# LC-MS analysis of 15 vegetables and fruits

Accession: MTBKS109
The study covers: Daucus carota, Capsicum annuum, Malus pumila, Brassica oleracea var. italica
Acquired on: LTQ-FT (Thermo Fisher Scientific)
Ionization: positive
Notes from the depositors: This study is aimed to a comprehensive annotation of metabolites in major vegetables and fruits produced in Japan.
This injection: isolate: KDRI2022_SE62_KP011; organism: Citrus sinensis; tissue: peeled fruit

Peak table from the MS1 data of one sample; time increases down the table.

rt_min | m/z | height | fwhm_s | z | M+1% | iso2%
89.80 | 749.423 | 1.4e4 | 38 | - | - | -
89.87 | 518.322 | 6.6e4 | 54 | 1 | 33 | -
89.87 | 534.295 | 5.6e4 | 45 | - | - | -
89.87 | 747.089 | 3.9e4 | 356 | - | - | -
89.87 | 562.952 | 1.6e4 | 79 | - | - | -
89.94 | 614.739 | 4.7e4 | 266 | - | - | -
89.94 | 612.646 | 3.5e4 | 178 | - | - | -
89.94 | 614.300 | 3.1e4 | 82 | - | - | -
89.94 | 967.417 | 2.5e4 | 225 | - | - | -
89.94 | 751.767 | 2.0e4 | 48 | - | - | -
89.94 | 846.075 | 1.8e4 | 60 | - | - | -
90.03 | 1017.688 | 1.1e5 | 42 | 1 | 53 | -
90.03 | 532.385 | 4.3e4 | 21 | - | - | -
90.03 | 846.058 | 1.9e4 | 50 | - | - | -
90.03 | 346.283 | 1.1e4 | 104 | - | - | -
90.12 | 521.218 | 2.7e4 | 25 | - | - | -
90.12 | 959.678 | 2.3e4 | 95 | - | - | -
90.12 | 1124.112 | 1.8e4 | 91 | - | - | -
90.12 | 760.453 | 1.3e4 | 34 | - | - | -
90.22 | 261.112 | 1.6e4 | 30 | - | - | -
90.36 | 463.283 | 3.0e4 | 130 | - | - | -
90.44 | 667.608 | 1.6e4 | 128 | - | - | -
90.50 | 1043.707 | 2.8e4 | 35 | - | - | -
90.50 | 488.357 | 2.3e4 | 22 | - | - | -
90.50 | 560.318 | 1.7e4 | 26 | - | - | -
90.50 | 600.331 | 1.5e4 | 36 | - | - | -
90.55 | 834.642 | 1.8e4 | 54 | 1 | 71 | -
90.55 | 562.953 | 1.3e4 | 22 | - | - | -
90.61 | 1125.875 | 1.0e4 | 35 | - | - | -
90.66 | 464.286 | 1.1e4 | 62 | - | - | -
90.66 | 323.237 | 6.8e3 | 65 | - | - | -
90.80 | 437.373 | 3.5e4 | 23 | - | - | -
90.80 | 1127.618 | 1.5e4 | 31 | - | - | -
90.80 | 1122.364 | 1.2e4 | 41 | - | - | -
90.80 | 337.273 | 9.5e3 | 30 | - | - | -
90.89 | 282.279 | 8.2e4 | 27 | - | - | -
90.89 | 300.289 | 3.2e4 | 27 | - | - | -
90.89 | 394.917 | 1.5e4 | 51 | - | - | -
91.04 | 295.226 | 5.0e4 | 31 | - | - | -
91.04 | 277.216 | 3.0e4 | 21 | - | - | -
